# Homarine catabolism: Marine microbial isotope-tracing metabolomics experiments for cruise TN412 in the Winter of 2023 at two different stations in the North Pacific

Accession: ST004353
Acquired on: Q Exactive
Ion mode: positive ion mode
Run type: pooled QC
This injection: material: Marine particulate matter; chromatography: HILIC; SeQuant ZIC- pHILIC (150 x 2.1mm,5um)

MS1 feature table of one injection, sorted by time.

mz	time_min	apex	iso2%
97.040	12.06	2.6e4	-
134.057	12.06	2.6e4	-
135.067	12.07	1.8e5	-
132.102	12.07	1.3e5	-
419.015	12.07	2.9e4	-
67.042	12.07	2.5e4	-
300.099	12.09	1.2e5	-
215.089	12.09	4.1e4	-
299.096	12.09	3.8e4	-
149.080	12.09	3.7e4	-
149.071	12.09	3.6e4	-
213.094	12.09	3.6e4	-
348.061	12.09	3.5e4	-
256.166	12.09	2.9e4	-
135.061	12.09	2.9e4	-
91.055	12.10	1.3e5	-
89.055	12.10	6.9e4	-
216.123	12.10	6.5e4	-
150.080	12.10	3.8e4	-
89.108	12.10	3.7e4	-
178.123	12.10	3.5e4	-
424.144	12.10	2.8e4	-
577.196	12.10	2.6e4	-
175.072	12.10	2.4e4	-
161.096	12.12	5.5e4	-
69.045	12.12	2.7e4	-
180.087	12.14	3.9e4	-
313.144	12.14	3.9e4	-
245.601	12.14	3.5e4	-
655.167	12.14	2.5e4	-
71.050	12.14	2.4e4	-
144.982	12.15	2.1e5	-
297.049	12.15	5.2e4	-
240.142	12.15	4.9e4	-
343.296	12.15	2.4e4	-
130.159	12.17	3.9e4	-
111.067	12.17	3.5e4	-
105.111	12.17	2.3e4	-
245.099	12.18	1.2e5	-
91.055	12.18	1.1e5	-
423.064	12.18	3.9e4	-
87.056	12.18	3.6e4	-
139.027	12.18	3.5e4	-
175.108	12.18	2.3e4	-
155.043	12.20	2.0e5	-
381.080	12.20	1.1e5	-
576.194	12.20	1.1e5	-
341.104	12.20	6.9e4	-
127.039	12.20	4.3e4	-
184.083	12.20	3.3e4	-
471.070	12.20	3.3e4	-
123.067	12.20	2.9e4	-
128.082	12.20	2.4e4	-
312.041	12.21	1.6e5	-
177.025	12.21	9.0e4	-
60.058	12.21	3.9e4	-
387.088	12.23	1.2e5	-
325.113	12.23	4.4e4	-
77.039	12.23	4.4e4	-
132.077	12.23	2.7e4	-
134.081	12.23	2.6e4	-
421.063	12.23	2.6e4	-
232.980	12.24	4.9e4	-
375.938	12.24	2.2e4	-
215.064	12.26	1.6e5	-
137.984	12.26	6.7e4	-
210.998	12.26	6.0e4	-
266.124	12.26	3.2e4	-
166.975	12.26	3.2e4	-
343.124	12.26	2.4e4	-
139.018	12.28	2.1e5	-
60.058	12.28	4.3e4	-
234.134	12.28	3.2e4	-
193.082	12.28	2.3e4	-
178.071	12.28	2.2e4	-
72.045	12.29	2.5e4	-
98.061	12.29	2.5e4	-
82.946	12.31	2.3e4	-
120.972	12.32	3.9e4	-
340.036	12.32	3.4e4	-
124.041	12.32	3.1e4	-
168.044	12.32	3.1e4	-
334.944	12.32	2.6e4	-
396.395	12.32	2.2e4	-
91.055	12.34	1.3e5	-
202.922	12.34	1.3e5	-
87.045	12.34	5.7e4	-
60.058	12.34	4.4e4	-
256.059	12.34	3.1e4	-
168.946	12.35	7.8e4	-
268.894	12.35	4.5e4	-
96.056	12.35	2.8e4	-
116.002	12.35	2.7e4	-
112.062	12.37	4.3e4	-
300.885	12.37	2.5e4	-
106.050	12.38	1.6e5	-
124.087	12.38	1.6e5	-
162.929	12.38	1.3e5	-
165.114	12.38	2.6e4	-
97.040	12.38	2.5e4	-
166.063	12.40	6.4e4	-
370.053	12.40	6.2e4	-
274.910	12.40	4.3e4	-
392.034	12.40	3.5e4	-
203.956	12.40	3.3e4	-
310.926	12.40	2.7e4	-
112.051	12.40	2.6e4	-
214.006	12.40	2.2e4	-
144.928	12.41	1.2e5	-
88.040	12.41	8.1e4	-
186.944	12.41	4.9e4	-
136.950	12.41	4.3e4	-
162.076	12.41	3.6e4	-
335.978	12.41	3.5e4	-
348.071	12.43	1.6e5	-
234.918	12.43	9.5e4	-
96.958	12.43	9.2e4	-
212.074	12.43	7.4e4	-
230.917	12.43	2.6e4	-
290.035	12.43	2.5e4	-
107.967	12.43	2.3e4	-
294.952	12.45	2.0e5	-
210.097	12.45	3.4e4	-
240.919	12.45	2.8e4	-
131.118	12.46	3.8e4	-
112.421	12.46	2.4e4	-
171.996	12.48	4.4e4	-
361.102	12.48	2.3e4	-
205.971	12.49	4.4e4	-
305.171	12.49	3.0e4	-
183.989	12.49	2.8e4	-
159.996	12.51	4.5e4	-
255.978	12.51	2.9e4	-
356.030	12.52	3.0e4	-
326.020	12.52	2.8e4	-
277.039	12.52	2.5e4	-
60.045	12.54	1.1e5	-
212.053	12.54	3.0e4	-
169.047	12.54	2.9e4	-
225.016	12.54	2.3e4	-
120.004	12.55	3.8e4	-
219.098	12.55	2.7e4	-
177.994	12.55	2.2e4	-
190.071	12.57	7.2e4	-
213.011	12.57	3.1e4	-
82.066	12.57	2.4e4	-
259.943	12.57	2.3e4	-
118.062	12.59	1.5e5	-
216.063	12.59	1.2e5	-
316.188	12.59	2.4e4	-
101.060	12.59	2.3e4	-
169.122	12.59	2.2e4	-
238.045	12.60	1.3e5	-
225.043	12.60	8.6e4	-
260.027	12.60	8.1e4	-
182.045	12.60	2.3e4	-
152.074	12.62	4.5e4	-
126.092	12.62	3.0e4	-
357.099	12.62	3.0e4	-
202.108	12.65	2.3e4	-
175.072	12.66	1.4e5	-
253.999	12.66	8.2e4	-
235.081	12.66	6.4e4	-
77.039	12.66	5.0e4	-
220.020	12.66	3.8e4	-
193.134	12.66	3.5e4	-
232.004	12.66	2.9e4	-
319.971	12.66	2.8e4	-
160.097	12.66	2.2e4	-
193.095	12.68	1.6e5	-
285.145	12.68	1.4e5	-
269.035	12.68	1.4e5	-
246.156	12.68	1.2e5	-
308.116	12.68	7.3e4	-
236.113	12.68	6.4e4	-
142.086	12.68	3.6e4	-
331.045	12.68	3.0e4	-
197.041	12.69	9.6e4	-
99.056	12.69	7.5e4	-
168.079	12.69	5.5e4	-
340.084	12.69	3.9e4	-
112.051	12.69	3.2e4	-
527.158	12.69	2.8e4	-
340.348	12.69	2.2e4	-
113.071	12.71	4.6e4	-
366.076	12.71	3.8e4	-
194.031	12.71	3.5e4	-
310.045	12.71	2.7e4	-
215.010	12.71	2.5e4	-
398.041	12.72	1.1e5	-
193.022	12.72	1.0e5	-
70.066	12.72	7.5e4	-
227.034	12.72	6.8e4	-
355.043	12.72	5.9e4	-
106.069	12.72	5.0e4	-
131.034	12.72	3.8e4	-
226.038	12.72	3.8e4	-
339.065	12.72	3.3e4	-
252.108	12.72	3.1e4	-
215.004	12.72	3.0e4	-
211.057	12.72	2.4e4	-
361.059	12.74	1.8e5	-
198.038	12.74	1.4e5	-
135.061	12.74	8.0e4	-
87.049	12.74	6.4e4	-
317.096	12.74	6.2e4	-
171.077	12.74	6.1e4	-
207.998	12.74	5.7e4	-
186.017	12.74	5.6e4	-
103.052	12.74	5.5e4	-
403.112	12.74	5.4e4	-
367.073	12.74	5.0e4	-
134.063	12.74	4.8e4	-
333.061	12.74	4.2e4	-
420.023	12.74	3.8e4	-
160.080	12.74	3.7e4	-
270.148	12.74	3.5e4	-
552.076	12.74	3.4e4	-
152.032	12.74	3.2e4	-
248.020	12.74	3.1e4	-
195.035	12.74	2.9e4	-
251.055	12.74	2.7e4	-
389.055	12.74	2.7e4	-
355.368	12.74	2.6e4	-
345.091	12.74	2.5e4	-
361.047	12.74	2.3e4	-
257.153	12.74	2.2e4	-
383.041	12.76	9.6e4	-
339.077	12.76	9.2e4	-
176.056	12.76	8.2e4	-
80.050	12.76	7.4e4	-
107.066	12.76	7.0e4	-
171.040	12.76	5.4e4	-
134.057	12.76	5.3e4	-
199.083	12.76	3.5e4	-
355.935	12.76	3.0e4	-
193.028	12.77	8.4e4	-
281.013	12.77	6.3e4	-
133.060	12.77	6.2e4	-
85.029	12.77	4.3e4	-
87.055	12.77	4.2e4	-
177.100	12.77	3.6e4	-
115.087	12.77	2.8e4	-
218.994	12.77	2.6e4	-
377.024	12.77	2.4e4	-
86.052	12.79	8.9e4	-
249.016	12.79	7.6e4	-
113.071	12.79	6.7e4	-
88.052	12.79	5.9e4	-
175.059	12.79	5.8e4	-
276.167	12.79	5.3e4	-
116.071	12.79	4.6e4	-
362.057	12.79	3.4e4	-
196.032	12.79	3.4e4	-
167.107	12.79	2.5e4	-
220.067	12.79	2.5e4	-
114.055	12.79	2.2e4	-
259.031	12.80	1.8e5	-
218.150	12.80	5.9e4	-
233.039	12.80	3.9e4	-
197.035	12.80	3.4e4	-
302.994	12.80	3.1e4	-
229.980	12.80	2.8e4	-
161.129	12.82	1.5e5	-
209.069	12.82	4.4e4	-
399.145	12.83	1.5e5	-
247.982	12.83	5.4e4	-
60.058	12.83	4.4e4	-
107.071	12.83	3.9e4	-
168.029	12.85	5.9e4	-
217.068	12.85	5.6e4	-
177.014	12.87	2.4e4	-
385.015	12.88	2.7e4	-
341.051	12.90	1.6e5	-
183.111	12.90	4.2e4	-
206.056	12.90	4.1e4	-
60.058	12.90	3.9e4	-
336.096	12.91	1.4e5	-
124.087	12.91	1.3e5	-
363.033	12.91	1.2e5	-
198.996	12.91	3.1e4	-
162.076	12.93	2.0e5	-
206.040	12.93	2.5e4	-
144.066	12.94	7.4e4	-
77.039	12.94	4.4e4	-
98.061	12.94	2.7e4	-
387.088	12.94	2.3e4	-
91.055	12.96	1.2e5	-
400.244	12.96	3.1e4	-
142.996	12.96	2.3e4	-
119.040	12.96	2.2e4	-
233.967	12.97	4.4e4	-
219.098	12.97	3.1e4	-
139.055	12.97	2.6e4	-
135.042	12.99	4.7e4	-
179.006	12.99	2.7e4	-
74.024	13.01	2.9e4	-
86.097	13.02	1.7e5	-
360.150	13.02	1.0e5	-
88.040	13.02	7.8e4	-
305.955	13.02	4.3e4	-
235.000	13.02	3.7e4	-
213.018	13.02	3.4e4	-
116.035	13.02	3.2e4	-
88.076	13.04	2.1e5	-
199.991	13.04	1.7e5	-
239.983	13.04	8.5e4	-
229.119	13.04	4.5e4	-
333.028	13.04	2.5e4	-
219.023	13.04	2.2e4	-
107.967	13.05	2.5e4	-
228.232	13.07	5.0e4	-
310.926	13.07	2.5e4	-
218.058	13.09	2.2e4	-
102.128	13.12	3.5e4	-
245.075	13.12	2.8e4	-
218.937	13.12	2.2e4	-
439.143	13.13	6.7e4	-
201.035	13.13	3.2e4	-
112.051	13.15	4.4e4	-
124.041	13.15	2.4e4	-
207.018	13.15	2.3e4	-
60.058	13.17	3.8e4	-
80.949	13.18	2.6e4	-
308.064	13.18	2.3e4	-
275.135	13.20	3.2e4	-
212.033	13.21	6.2e4	-
247.129	13.21	5.5e4	-
60.058	13.21	4.2e4	-
205.082	13.21	3.4e4	-
434.187	13.21	2.2e4	-
288.944	13.23	2.2e4	-
125.038	13.24	3.1e4	-
217.068	13.24	2.9e4	-
98.072	13.26	2.1e5	-
98.985	13.26	8.2e4	-
173.021	13.26	4.3e4	-
148.935	13.26	2.4e4	-
238.967	13.26	2.3e4	-
303.178	13.28	4.4e4	-
339.264	13.28	4.0e4	-
195.003	13.31	5.9e4	-
232.912	13.31	2.2e4	-
216.985	13.32	4.3e4	-
318.060	13.32	2.3e4	-
92.071	13.32	2.2e4	-
233.113	13.34	7.6e4	-
141.051	13.34	5.1e4	-
122.072	13.34	2.4e4	-
214.990	13.34	2.2e4	-
216.095	13.35	5.3e4	-
340.042	13.35	2.6e4	-
362.024	13.37	2.3e4	-
201.123	13.37	2.3e4	-
102.092	13.39	1.5e5	-
162.998	13.39	9.5e4	-
290.944	13.39	3.2e4	-
193.009	13.39	3.1e4	-
259.982	13.39	2.5e4	-
219.990	13.39	2.4e4	-
184.980	13.40	1.6e5	-
347.025	13.40	2.9e4	-
218.955	13.42	2.3e4	-
224.972	13.43	7.3e4	-
76.076	13.43	5.4e4	-
262.151	13.43	4.5e4	-
325.043	13.43	4.2e4	-
180.045	13.43	2.7e4	-
60.058	13.45	4.1e4	-
277.140	13.46	3.8e4	-
235.093	13.46	3.2e4	-
77.039	13.53	3.7e4	-
78.956	13.56	4.2e4	-
213.976	13.56	3.3e4	-
170.012	13.57	2.3e4	-
102.092	13.59	1.4e5	-
135.029	13.59	4.6e4	-
77.039	13.59	4.2e4	-
178.993	13.61	6.2e4	-
289.162	13.61	2.2e4	-
157.011	13.62	1.2e5	-
232.141	13.62	7.4e4	-
200.975	13.62	4.8e4	-
190.993	13.62	4.6e4	-
212.975	13.62	3.4e4	-
96.081	13.64	6.4e4	-
338.090	13.64	3.0e4	-
274.910	13.65	4.9e4	-
190.071	13.65	3.1e4	-
226.937	13.67	3.2e4	-
375.938	13.68	2.3e4	-
102.092	13.75	1.6e5	-
98.072	13.76	2.1e5	-
156.991	13.76	3.1e4	-
310.926	13.76	2.4e4	-
213.094	13.78	2.2e4	-
137.984	13.79	7.8e4	-
60.058	13.79	4.0e4	-
124.087	13.81	1.5e5	-
522.203	13.86	3.6e4	-
